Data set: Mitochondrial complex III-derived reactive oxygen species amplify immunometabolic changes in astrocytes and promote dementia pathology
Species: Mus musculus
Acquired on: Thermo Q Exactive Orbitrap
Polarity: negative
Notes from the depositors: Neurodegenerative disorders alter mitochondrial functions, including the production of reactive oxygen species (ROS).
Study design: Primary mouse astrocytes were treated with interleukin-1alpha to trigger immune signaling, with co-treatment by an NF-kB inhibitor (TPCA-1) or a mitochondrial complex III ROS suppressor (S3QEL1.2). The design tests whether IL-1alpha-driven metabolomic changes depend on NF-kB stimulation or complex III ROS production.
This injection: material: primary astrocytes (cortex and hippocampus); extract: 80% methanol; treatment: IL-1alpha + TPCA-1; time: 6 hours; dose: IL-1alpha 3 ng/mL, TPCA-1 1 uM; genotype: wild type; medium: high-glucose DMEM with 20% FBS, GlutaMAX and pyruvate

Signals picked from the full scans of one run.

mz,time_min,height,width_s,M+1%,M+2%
441.026,9.62,4.6e4,9,-,-
359.036,9.62,3.5e4,11,-,-
365.019,9.62,3.1e4,10,-,-
403.083,9.62,2.8e4,10,-,-
291.027,9.64,1.8e5,5,-,-
391.021,9.64,1.5e5,22,-,-
261.059,9.64,1.4e5,14,-,-
231.006,9.64,6.4e4,9,-,-
381.005,9.64,4.0e4,35,-,-
485.060,9.64,4.0e4,9,-,-
305.010,9.64,3.6e4,8,-,-
405.055,9.64,2.6e4,10,-,-
165.019,9.64,2.6e4,36,-,-
197.057,9.64,2.5e4,107,-,-
261.046,9.66,3.2e5,14,13,13
156.991,9.66,2.5e5,69,-,-
321.080,9.66,1.7e5,15,-,-
116.972,9.66,1.3e5,31,-,-
275.054,9.66,1.3e5,12,-,-
343.049,9.66,1.2e5,13,-,-
153.017,9.66,1.0e5,15,-,-
252.066,9.66,9.0e4,14,-,-
215.046,9.66,7.8e4,16,-,-
462.096,9.66,6.7e4,13,-,-
307.084,9.66,6.7e4,14,-,-
196.028,9.66,6.5e4,10,-,-
427.125,9.66,6.3e4,16,-,-
217.021,9.66,6.2e4,11,-,-
277.050,9.66,5.4e4,9,-,-
171.015,9.66,4.7e4,12,-,-
302.073,9.66,4.7e4,14,-,-
231.035,9.66,4.5e4,11,-,-
387.026,9.66,4.3e4,18,-,-
215.115,9.66,4.0e4,10,-,-
142.025,9.66,3.0e4,50,-,-
238.994,9.66,2.8e4,14,-,-
135.945,9.66,2.6e4,37,-,-
463.093,9.69,2.8e5,16,18,-
278.981,9.69,1.3e5,10,-,-
146.082,9.69,7.2e4,16,-,-
171.027,9.69,5.4e4,17,-,-
436.075,9.69,5.0e4,6,-,-
278.036,9.69,4.7e4,10,-,-
361.090,9.69,4.7e4,7,-,-
166.054,9.69,4.7e4,7,-,-
114.936,9.69,3.8e4,14,-,-
337.054,9.69,3.3e4,11,-,-
135.031,9.69,3.0e4,6,-,-
149.060,9.69,2.5e4,25,-,-
173.045,9.69,2.4e4,20,-,-
348.087,9.73,6.3e4,12,-,-
360.087,9.75,3.0e5,14,-,-
253.009,9.75,1.9e5,14,-,-
211.039,9.75,1.6e5,11,-,-
219.034,9.75,1.2e5,19,-,-
480.123,9.75,1.0e5,11,-,-
540.131,9.75,7.8e4,11,-,-
342.086,9.75,7.8e4,13,-,-
260.980,9.75,7.3e4,18,-,-
215.019,9.75,7.2e4,19,-,-
374.074,9.75,6.1e4,5,-,-
326.145,9.75,5.9e4,12,-,-
101.061,9.75,5.1e4,29,-,-
173.057,9.75,5.1e4,13,-,-
119.038,9.75,4.2e4,11,-,-
214.950,9.75,3.6e4,19,-,-
215.049,9.75,3.6e4,12,-,-
611.174,9.75,3.5e4,13,-,-
243.048,9.75,3.0e4,15,-,-
179.047,9.76,2.4e5,12,-,-
354.072,9.76,2.4e5,28,-,-
285.082,9.76,2.1e5,8,-,-
344.102,9.76,2.1e5,15,-,-
187.097,9.76,1.7e5,17,-,-
655.222,9.76,1.5e5,11,-,-
274.177,9.76,1.3e5,9,-,-
282.033,9.76,1.3e5,16,-,-
417.187,9.76,1.1e5,17,-,-
360.130,9.76,9.6e4,9,-,-
179.045,9.76,8.9e4,13,-,-
217.019,9.76,7.6e4,13,-,-
835.282,9.76,7.3e4,7,-,-
293.068,9.76,7.1e4,11,-,-
119.030,9.76,6.9e4,23,-,-
912.321,9.76,6.9e4,8,-,-
149.024,9.76,6.8e4,12,-,-
179.119,9.76,6.7e4,21,-,-
239.140,9.76,6.0e4,17,-,-
308.073,9.76,5.9e4,12,-,-
182.063,9.76,5.2e4,5,-,-
119.031,9.76,3.3e4,8,-,-
211.083,9.78,3.5e5,9,-,-
308.098,9.78,2.2e5,20,11,-
156.912,9.78,1.5e5,12,-,-
132.066,9.78,1.0e5,17,-,-
381.187,9.78,8.9e4,8,-,-
454.240,9.78,8.3e4,12,-,-
349.161,9.78,7.8e4,11,-,-
119.039,9.78,6.5e4,21,-,-
338.098,9.78,5.9e4,10,-,-
325.161,9.78,4.9e4,15,-,-
91.778,9.78,4.7e4,26,-,-
407.166,9.78,4.5e4,14,-,-
142.026,9.78,3.1e4,13,-,-
753.282,9.80,3.6e5,11,24,8
203.104,9.80,2.9e5,11,-,-
830.321,9.80,2.3e5,8,28,-
220.082,9.80,1.3e5,11,-,-
145.062,9.80,9.8e4,17,-,-
316.141,9.80,8.0e4,12,-,-
383.167,9.80,7.6e4,9,-,-
397.182,9.80,7.6e4,9,-,-
121.031,9.80,7.5e4,12,-,-
158.910,9.80,6.6e4,17,-,-
257.043,9.80,6.1e4,12,-,-
376.137,9.80,5.5e4,9,-,-
222.044,9.80,5.3e4,8,-,-
201.124,9.80,5.2e4,8,-,-
88.012,9.80,5.2e4,19,-,-
414.093,9.80,5.0e4,15,-,-
179.069,9.80,4.5e4,14,-,-
325.125,9.80,4.5e4,13,-,-
101.021,9.80,3.8e4,6,-,-
161.039,9.80,3.5e4,15,-,-
328.116,9.82,1.4e5,9,-,-
832.299,9.82,8.8e4,9,39,-
169.098,9.82,6.6e4,21,-,-
693.260,9.82,4.1e4,11,-,-
103.029,9.82,4.0e4,11,-,-
166.062,9.82,4.0e4,11,-,-
150.019,9.82,3.0e4,39,-,-
135.020,9.82,2.9e4,7,-,-
436.158,9.84,3.8e5,15,17,-
171.006,9.84,3.5e5,14,-,-
318.096,9.84,2.4e5,11,-,-
319.091,9.84,1.8e5,15,-,-
217.119,9.84,1.8e5,11,-,-
239.115,9.84,1.1e5,18,-,-
79.031,9.84,1.0e5,12,-,-
428.108,9.84,9.1e4,12,-,-
341.120,9.84,8.4e4,12,-,-
123.902,9.84,7.6e4,23,-,-
185.082,9.84,7.5e4,12,-,-
529.173,9.84,6.7e4,9,-,-
256.095,9.84,6.7e4,11,-,-
171.041,9.84,5.8e4,24,-,-
122.976,9.84,5.6e4,16,-,-
168.043,9.84,4.8e4,13,-,-
247.093,9.84,4.6e4,8,-,-
176.035,9.84,4.6e4,6,-,-
644.267,9.86,2.6e5,14,33,-
161.056,9.86,2.4e5,11,-,-
901.369,9.86,1.4e5,11,-,-
141.980,9.86,1.3e5,15,-,-
209.066,9.86,1.1e5,11,-,-
346.126,9.86,1.0e5,14,-,-
106.041,9.86,1.0e5,9,-,-
330.130,9.86,4.3e4,6,-,-
253.093,9.86,4.0e4,6,-,-
243.076,9.86,2.9e4,11,-,-
129.019,9.90,1.9e5,128,-,-
104.035,9.90,1.1e5,20,-,-
267.072,9.90,9.9e4,17,-,-
824.330,9.90,9.0e4,12,-,-
401.075,9.90,8.2e4,13,-,-
371.119,9.90,5.8e4,11,-,-
100.040,9.90,4.5e4,11,-,-
283.102,9.90,4.3e4,8,-,-
157.025,9.90,4.2e4,11,-,-
94.990,9.90,3.9e4,56,-,-
152.044,9.90,3.6e4,13,-,-
202.029,9.92,9.6e4,11,-,-
343.122,9.92,7.4e4,9,-,-
145.039,9.92,3.7e4,17,-,-
108.045,9.92,3.1e4,12,-,-
311.109,9.94,3.9e5,11,-,-
469.168,9.94,2.5e5,8,-,-
540.216,9.94,1.5e5,7,-,-
272.073,9.94,1.3e5,15,-,-
442.167,9.94,9.0e4,8,-,-
797.315,9.94,6.0e4,6,-,-
212.053,9.94,5.9e4,19,-,-
248.071,9.94,5.6e4,8,-,-
649.303,9.94,5.0e4,7,-,-
775.337,9.96,1.2e5,8,-,-
119.039,9.96,6.8e4,7,-,-
397.115,9.96,5.8e4,5,-,-
228.039,9.96,5.1e4,7,-,-
342.119,9.98,2.3e5,16,-,-
135.036,9.98,1.9e5,6,-,-
162.041,9.98,1.3e5,18,-,-
399.131,9.98,9.0e4,8,-,-
135.971,9.98,8.4e4,18,-,-
328.125,9.98,5.5e4,8,-,-
215.092,9.98,5.3e4,17,-,-
191.075,9.98,4.7e4,15,-,-
517.164,9.98,4.3e4,12,-,-
135.035,10.00,2.6e5,8,-,-
316.097,10.00,2.5e5,25,-,-
259.004,10.00,2.4e5,15,-,-
324.082,10.00,2.1e5,12,-,-
127.051,10.00,1.9e5,13,-,-
330.140,10.00,1.3e5,11,-,-
136.991,10.00,8.2e4,15,-,-
370.112,10.00,8.1e4,19,-,-
135.071,10.00,7.1e4,11,-,-
203.029,10.00,7.0e4,18,-,-
122.072,10.00,6.0e4,7,-,-
153.019,10.00,3.1e4,51,-,-
345.142,10.02,1.6e5,7,-,-
118.084,10.02,1.6e5,8,-,-
457.156,10.02,1.2e5,6,-,-
290.088,10.02,1.1e5,15,-,-
127.003,10.02,8.1e4,31,-,-
134.988,10.02,5.9e4,8,-,-
161.036,10.02,3.8e4,120,-,-
411.164,10.04,3.7e5,12,21,-
298.100,10.04,2.8e5,13,-,-
222.070,10.04,2.4e5,33,-,-
118.045,10.04,2.2e5,15,-,-
154.052,10.04,1.7e5,14,-,-
118.044,10.04,1.4e5,14,-,-
118.059,10.04,1.2e5,13,-,-
390.147,10.04,9.7e4,5,-,-
366.151,10.04,8.8e4,12,-,-
176.009,10.04,8.2e4,18,-,-
247.059,10.04,7.2e4,8,-,-
298.250,10.04,6.2e4,12,-,-
430.156,10.06,1.2e5,19,-,-
118.041,10.06,1.0e5,7,-,-
179.035,10.06,8.5e4,8,-,-
103.004,10.06,6.7e4,22,-,-
162.077,10.08,3.7e5,13,-,-
259.091,10.08,3.2e5,11,-,-
305.103,10.08,2.0e5,14,-,-
111.009,10.08,1.6e5,45,-,-
250.021,10.08,1.5e5,11,-,-
89.027,10.08,1.5e5,33,-,-
132.038,10.08,1.4e5,37,-,-
74.530,10.08,1.4e5,14,-,-
189.077,10.08,1.0e5,16,-,-
178.072,10.08,9.8e4,12,-,-
163.049,10.08,8.6e4,18,-,-
126.028,10.08,6.9e4,20,-,-
380.104,10.08,4.1e4,14,-,-
130.014,10.08,3.4e4,12,-,-
309.131,10.10,3.8e5,11,15,-
295.102,10.10,3.4e5,12,-,-
635.254,10.10,3.1e5,11,22,-
336.130,10.10,2.2e5,15,-,-
123.009,10.10,2.2e5,45,-,-
519.191,10.10,2.0e5,7,-,-
202.083,10.10,1.6e5,14,-,-
757.309,10.10,1.5e5,8,-,-
136.051,10.10,1.4e5,14,-,-
269.088,10.10,1.4e5,20,-,-
531.202,10.10,1.4e5,11,-,-
226.039,10.10,1.1e5,8,-,-
244.056,10.10,1.0e5,25,-,-
401.102,10.10,1.0e5,9,-,-
179.013,10.10,8.2e4,22,-,-
414.147,10.10,7.0e4,6,-,-
289.089,10.10,4.1e4,13,-,-
858.924,10.10,3.4e4,14,-,-
260.062,10.12,3.6e5,18,23,-
319.099,10.12,3.4e5,13,19,33
83.014,10.12,2.8e5,20,-,-
170.043,10.12,1.9e5,15,-,-
140.035,10.12,1.7e5,12,-,-
252.039,10.12,1.0e5,13,-,-
138.031,10.12,8.1e4,16,-,-
152.035,10.12,7.9e4,132,-,-
136.048,10.12,6.7e4,19,-,-
168.030,10.12,3.4e4,13,-,-
156.005,10.12,3.0e4,12,-,-
558.214,10.14,3.0e5,9,-,-
118.056,10.14,2.6e5,13,-,-
154.070,10.14,2.5e5,14,-,-
228.064,10.14,2.5e5,15,-,-
147.030,10.14,1.9e5,39,-,-
97.029,10.14,1.8e5,20,-,-
191.067,10.14,1.7e5,9,-,-
154.011,10.14,1.5e5,12,-,-
118.017,10.14,1.4e5,16,-,-
298.136,10.14,1.3e5,15,-,-
81.034,10.14,1.2e5,13,-,-
365.051,10.14,1.1e5,9,-,-
342.140,10.14,1.0e5,18,-,-
115.076,10.14,8.5e4,7,-,-
148.044,10.14,5.1e4,15,-,-
201.038,10.14,4.9e4,7,-,-
166.018,10.14,4.7e4,11,-,-
108.057,10.14,3.7e4,14,-,-
126.056,10.14,3.7e4,11,-,-
114.935,10.14,2.9e4,13,-,-
156.066,10.16,3.8e5,15,-,-
137.986,10.16,3.8e5,48,-,-
360.087,10.16,3.7e5,9,-,-
95.976,10.16,3.5e5,15,-,-
225.061,10.16,3.4e5,35,-,-
152.996,10.16,3.3e5,19,-,-
170.997,10.16,3.2e5,13,-,-
102.028,10.16,3.2e5,34,-,-
137.036,10.16,3.1e5,19,-,-
555.202,10.16,2.8e5,11,13,-
466.167,10.16,2.3e5,12,-,-
278.981,10.16,2.2e5,14,-,-
230.052,10.16,2.1e5,16,-,-
355.111,10.16,1.7e5,8,-,-
114.056,10.16,1.6e5,13,-,-
779.291,10.16,1.6e5,6,-,-
301.122,10.16,1.6e5,14,-,-
476.127,10.16,1.6e5,5,-,-
258.982,10.16,1.5e5,11,-,-
276.039,10.16,1.5e5,8,-,-
99.045,10.16,1.5e5,29,-,-
112.052,10.16,1.3e5,28,-,-
107.035,10.16,1.3e5,8,-,-
274.021,10.16,1.3e5,6,-,-
566.200,10.16,1.3e5,8,-,-
260.980,10.16,1.2e5,20,-,-
555.154,10.16,1.2e5,13,-,-
140.072,10.16,1.1e5,6,-,-
486.163,10.16,1.1e5,8,-,-
282.057,10.16,1.0e5,14,-,-
236.052,10.16,1.0e5,11,-,-
216.027,10.16,8.9e4,18,-,-
275.054,10.16,8.8e4,6,-,-
117.929,10.16,8.2e4,13,-,-
94.540,10.16,7.9e4,6,-,-
156.063,10.16,5.6e4,14,-,-
377.104,10.16,4.0e4,5,-,-
258.109,10.16,3.6e4,12,-,-
73.029,10.18,3.1e5,43,-,-
144.030,10.18,2.8e5,19,-,-
139.003,10.18,1.8e5,37,-,-
203.056,10.18,1.6e5,22,-,-
498.109,10.18,1.5e5,12,-,-
342.065,10.18,1.4e5,8,-,-
184.061,10.18,1.1e5,15,-,-
176.044,10.18,1.1e5,9,-,-
86.025,10.18,1.0e5,15,-,-
72.993,10.18,1.0e5,11,-,-
157.050,10.18,9.8e4,9,-,-
332.117,10.18,8.8e4,7,-,-
171.066,10.18,7.8e4,18,-,-
215.092,10.18,4.3e4,7,-,-
123.028,10.18,2.8e4,15,-,-
156.912,10.20,9.5e4,14,-,-
178.993,10.20,6.1e4,18,-,-
253.092,10.20,5.1e4,9,-,-
342.074,10.22,9.4e4,7,-,-
132.066,10.22,7.8e4,7,-,-
261.059,10.22,7.2e4,6,-,-
153.017,10.22,6.9e4,12,-,-
165.055,10.22,6.0e4,6,-,-
350.094,10.22,5.7e4,7,-,-
161.056,10.24,3.8e5,7,-,-
168.018,10.24,2.5e5,9,-,-
227.971,10.24,2.2e5,6,-,-
420.118,10.24,2.1e5,5,-,-
211.001,10.24,2.1e5,8,-,-
249.052,10.24,2.0e5,5,-,-
509.153,10.24,2.0e5,7,-,-
187.109,10.24,2.0e5,9,-,-
159.066,10.24,1.8e5,14,-,-
166.013,10.24,1.6e5,8,-,-
347.084,10.24,1.6e5,5,-,-
324.093,10.24,1.6e5,4,-,-
309.061,10.24,1.6e5,6,-,-
159.030,10.24,1.5e5,26,-,-
374.112,10.24,1.5e5,7,-,-
321.080,10.24,1.4e5,12,-,-
166.044,10.24,1.4e5,6,-,-
91.028,10.24,1.3e5,37,-,-
311.098,10.24,1.3e5,5,-,-
94.981,10.24,1.0e5,9,-,-
182.032,10.24,9.5e4,8,-,-
365.114,10.24,9.1e4,6,-,-
367.171,10.24,8.4e4,6,-,-
353.089,10.24,8.4e4,8,-,-
391.064,10.24,7.9e4,6,-,-
202.072,10.24,7.4e4,19,-,-
322.090,10.24,7.4e4,7,-,-
158.910,10.24,7.4e4,8,-,-
139.999,10.24,6.1e4,27,-,-
218.078,10.24,6.1e4,6,-,-
180.066,10.24,6.0e4,12,-,-
258.046,10.24,4.7e4,9,-,-
176.035,10.24,2.7e4,6,-,-
143.021,10.24,2.7e4,8,-,-
325.125,10.26,1.7e5,7,-,-
207.051,10.26,1.3e5,38,-,-
403.555,10.26,1.1e5,11,-,-
223.020,10.26,1.1e5,4,-,-
191.056,10.26,1.0e5,8,-,-
281.977,10.26,8.6e4,5,-,-
139.017,10.26,8.4e4,14,-,-
156.001,10.26,8.0e4,42,-,-
445.082,10.26,7.9e4,6,-,-
